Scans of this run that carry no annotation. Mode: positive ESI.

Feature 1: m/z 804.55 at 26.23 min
M/Z       Height
===================
367.9203  26
419.2397  22
435.2739  62
463.9364  48
470.3311  90
476.1443  31
479.5312  26
537.0591  40
540.0301  22
582.1689  26
691.3206  41
730.3066  22
745.5733  100
758.3043  25
768.3998  31
776.1159  26
785.8078  23
786.3738  73

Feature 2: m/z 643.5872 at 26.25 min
M/Z       Height
===================
242.0920  35
421.4456  31
465.1876  26
483.4002  22
507.0834  71
541.2286  33
545.2820  39
546.8326  25
567.0040  21
586.2094  41
598.1129  35
607.2051  33
612.3296  22
613.5024  25
615.3582  21
625.2134  100
625.7480  31
626.3168  27

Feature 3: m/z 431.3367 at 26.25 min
M/Z       Height
===================
349.1515  3
362.7610  3
370.1916  6
371.2688  7
372.1521  3
373.3132  6
385.1612  4
386.3454  3
387.1815  5
388.1136  5
390.1303  3
394.7369  3
395.2994  4
396.1168  3
403.1737  4
413.2473  100
413.7836  5
414.3334  8

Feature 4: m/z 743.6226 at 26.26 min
M/Z       Height
===================
300.9765  43
402.9785  45
481.1866  63
507.8600  37
509.5822  36
511.8864  34
589.2885  41
598.2532  34
617.3721  57
683.2236  100
699.9227  36
701.2649  57
707.7090  51
708.5126  93
716.0260  36
717.2876  55
726.3361  73
727.2075  90

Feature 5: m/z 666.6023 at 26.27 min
M/Z       Height
===================
348.2520  11
398.2161  10
421.2144  11
438.1972  13
551.1094  12
561.2053  23
577.1359  33
591.1439  11
603.2094  14
608.2947  12
619.9180  15
621.3628  21
621.8762  16
622.4911  17
630.1892  10
634.6373  12
648.1461  100
649.2612  42

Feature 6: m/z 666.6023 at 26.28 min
M/Z       Height
===================
287.0118  21
346.3668  24
347.2003  18
433.2299  24
521.2891  24
530.4440  21
547.3280  22
569.1291  35
586.1511  31
607.3742  25
621.1225  20
623.3744  25
625.4750  32
631.2311  55
635.5493  31
639.3902  28
649.1933  100
650.3401  46

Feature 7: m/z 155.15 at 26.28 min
M/Z       Height
===================
72.9139   100
109.0522  7
110.0496  2
112.0892  4
113.0060  4
113.9398  33
126.9903  2
136.8502  13
138.0014  10

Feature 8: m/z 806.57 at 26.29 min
M/Z       Height
===================
386.2470  35
398.2688  25
434.8501  26
460.9844  36
461.7126  39
472.2976  29
473.0013  31
497.4060  38
501.1855  25
559.1522  24
580.4235  41
685.5172  37
706.6714  36
707.8331  43
763.2764  45
770.2439  77
788.2453  100
788.9424  36

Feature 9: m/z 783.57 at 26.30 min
M/Z       Height
===================
361.1044  27
387.9890  16
415.2212  18
445.3225  20
455.0714  16
471.0560  26
550.4921  17
575.2497  15
580.0910  33
637.2993  22
664.6725  22
723.2171  16
739.3514  21
741.7120  33
747.1445  49
760.9119  17
765.2068  100
766.1858  49

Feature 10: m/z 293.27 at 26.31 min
M/Z       Height
===================
219.1784  18
220.0783  67
222.1223  7
231.2007  6
233.1816  6
234.0142  11
247.1608  22
248.0873  14
249.0851  17
250.0196  7
251.0542  11
257.0980  11
258.1389  9
261.1331  7
265.1343  28
275.1104  100
276.1076  46
278.2252  9

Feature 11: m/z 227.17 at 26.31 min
M/Z       Height
===================
90.9258   6
158.8568  100
167.0491  11
168.1865  8
180.9836  19
182.9746  5
183.9041  6
185.0427  22
187.0558  6
191.0454  7
192.0654  5
195.0286  5
199.0274  16
200.1256  6
206.2144  4
208.9949  69
210.0921  19
211.9831  13

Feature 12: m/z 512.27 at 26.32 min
M/Z       Height
===================
351.2856  13
352.0850  10
415.3529  11
425.1432  10
428.0906  14
430.3040  11
432.3870  11
438.1489  11
440.3198  18
454.1961  34
465.9907  10
467.4610  17
468.2893  24
469.3465  11
474.2582  18
493.9459  100
495.2497  64
497.2061  13

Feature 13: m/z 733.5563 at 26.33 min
M/Z       Height
===================
350.1584  9
405.3045  9
418.3237  11
437.3401  9
459.3074  10
512.1444  11
563.2830  20
614.3894  19
626.9347  9
656.7122  10
666.5376  18
675.1915  13
680.1953  16
687.2467  10
689.4033  42
706.3778  18
715.2054  100
715.8480  24

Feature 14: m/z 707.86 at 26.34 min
M/Z       Height
===================
208.1979  11
340.2027  11
393.1719  11
482.4494  12
507.4619  12
519.7270  10
525.5903  15
627.3260  29
649.1913  16
650.1763  30
660.9717  15
662.1304  28
664.5781  12
669.1036  22
671.5716  17
689.2589  100
690.1693  78
693.3920  10

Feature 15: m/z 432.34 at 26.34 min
M/Z       Height
===================
336.1681  5
352.2469  5
370.2318  5
371.2785  6
372.2011  6
372.9903  6
374.1610  7
386.2581  5
387.1909  7
388.1887  20
389.2855  8
391.1903  28
396.2037  8
397.1194  6
408.9008  12
414.2016  100
415.1605  29
418.0388  7

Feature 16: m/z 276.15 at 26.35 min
M/Z       Height
===================
161.9506  6
178.0848  6
185.9895  8
189.9929  5
192.1594  6
203.2325  5
205.2293  7
206.1021  10
216.2037  5
217.0793  9
218.1428  10
220.2158  6
230.2378  17
231.0938  10
232.2108  14
248.1614  16
258.0962  100
259.1252  26

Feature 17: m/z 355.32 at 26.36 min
M/Z       Height
===================
219.0372  4
256.2678  3
261.0609  3
292.9958  4
295.0933  7
296.1762  11
309.0237  4
310.2166  6
311.2024  5
312.2342  3
313.1567  60
314.1819  100
327.1243  5
328.2176  5
330.8745  9
331.9653  22
337.1378  27
338.0507  18

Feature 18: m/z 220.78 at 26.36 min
M/Z       Height
===================
161.1817  13
162.0303  14
163.2069  17
164.0295  17
173.9671  10
174.9410  13
176.1544  20
177.1023  21
178.0040  36
179.0278  35
180.1047  18
191.0898  12
192.0001  25
193.1931  14
202.1078  81
203.0560  100
204.0941  35
205.0313  13

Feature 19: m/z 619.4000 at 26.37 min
M/Z       Height
===================
402.1737  9
419.0611  43
479.2241  10
498.8953  8
509.4203  10
515.3108  8
519.8109  9
539.1531  21
548.2686  8
550.9168  10
561.1420  9
575.1552  79
591.3219  21
592.4868  12
600.3677  11
601.2655  100
602.1204  41
604.4258  8

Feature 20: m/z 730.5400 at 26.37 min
M/Z       Height
===================
378.9804  14
433.1504  13
530.1835  24
532.4715  15
540.2958  14
589.5372  28
618.6733  17
647.3946  13
650.4025  12
662.0618  21
672.3366  35
684.1409  14
686.9396  25
694.1422  22
698.3542  18
711.7120  18
712.2875  100
713.0541  18

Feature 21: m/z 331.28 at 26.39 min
M/Z       Height
===================
244.0063  3
259.0803  4
267.0561  3
271.0127  6
272.2267  3
273.0692  3
285.1083  7
286.2541  7
287.0558  7
288.1938  7
289.1833  3
290.1082  3
295.1218  4
296.0938  3
302.9436  6
304.1654  3
313.2070  100
314.1870  10

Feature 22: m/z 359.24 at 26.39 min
M/Z       Height
===================
232.1820  8
295.0832  8
296.2185  9
298.2932  7
299.1744  9
313.0696  12
314.2721  9
315.1103  12
316.0634  12
317.1447  8
318.0866  7
322.8625  8
327.1628  14
329.9008  7
331.2396  16
340.0541  10
341.0736  100
342.1156  39

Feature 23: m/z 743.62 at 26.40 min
M/Z       Height
===================
316.9742  13
343.1820  10
344.0875  13
448.9855  11
468.0370  18
515.3434  17
516.2270  16
556.1919  17
644.2786  20
662.9312  17
677.0226  41
685.8259  35
699.3734  71
706.3082  17
706.9716  12
725.2306  100
725.9216  62
727.7313  11

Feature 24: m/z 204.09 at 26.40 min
M/Z       Height
===================
122.0182  5
125.9380  72
138.0175  19
144.0952  8
148.1868  3
158.1792  6
160.0493  3
161.0549  2
162.1093  13
163.1519  13
168.0311  39
172.0578  3
174.2249  2
175.0090  3
176.1273  10
185.9436  100
187.0230  11
189.0173  13

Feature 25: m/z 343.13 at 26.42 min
M/Z       Height
===================
216.8819  8
223.2827  7
240.3046  19
253.2777  8
280.2334  7
282.2272  11
283.1026  13
284.2049  13
287.2380  9
297.1298  13
299.0905  24
300.2293  9
311.2368  14
314.1417  8
315.1700  19
324.1850  35
325.0806  100
326.2296  35

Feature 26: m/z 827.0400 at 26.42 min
M/Z       Height
===================
402.1024  49
425.2179  44
465.3400  59
486.3263  58
503.4644  73
505.4795  43
515.1240  61
520.2624  47
525.4408  55
531.8910  48
542.2954  62
591.3152  57
645.1492  66
687.1459  85
722.4722  51
741.9715  100
768.9917  47
783.4177  85

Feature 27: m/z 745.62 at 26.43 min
M/Z       Height
===================
269.9844  18
423.4384  15
451.1812  15
497.2661  18
523.0814  12
544.4750  23
604.5401  31
642.2630  15
656.1885  19
659.6436  14
678.1020  15
699.3089  18
710.0470  12
715.3065  12
717.0053  19
726.9811  100
727.5480  26
728.3431  32

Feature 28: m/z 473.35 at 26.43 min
M/Z       Height
===================
305.1011  5
348.1761  4
371.1252  5
404.9707  8
413.2587  100
414.1747  8
415.1777  9
417.2564  4
427.2012  8
428.3003  5
429.1520  19
430.3949  22
431.2265  98
437.0877  9
438.1864  4
454.5497  7
455.1461  66
456.0640  19

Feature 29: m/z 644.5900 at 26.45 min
M/Z       Height
===================
240.1115  25
309.1603  13
400.0810  12
434.2198  14
458.9812  18
482.2061  21
486.3085  14
498.4876  15
544.1639  15
562.2347  13
596.4600  13
597.7877  20
599.2933  22
613.9967  22
615.2216  14
626.1998  100
627.2508  82
628.3009  13

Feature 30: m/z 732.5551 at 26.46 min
M/Z       Height
===================
292.9160  18
332.9842  16
413.9692  18
453.1661  21
465.0461  15
515.2886  14
545.8242  15
556.4794  14
562.9683  24
615.1664  19
622.1997  23
652.1400  20
688.2274  17
689.4570  16
703.2385  19
714.2421  100
714.8801  19
715.4691  30

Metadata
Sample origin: Spheciospongia vesparium
MS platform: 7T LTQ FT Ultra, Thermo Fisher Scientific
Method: reverse phase LC, positive ESI, FT-ICR
Treatment: inhalant reef water
Material: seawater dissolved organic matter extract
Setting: near-shore hard bottom reef
Data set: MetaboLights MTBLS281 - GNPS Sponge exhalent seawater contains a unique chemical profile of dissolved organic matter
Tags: Coral reef sea water
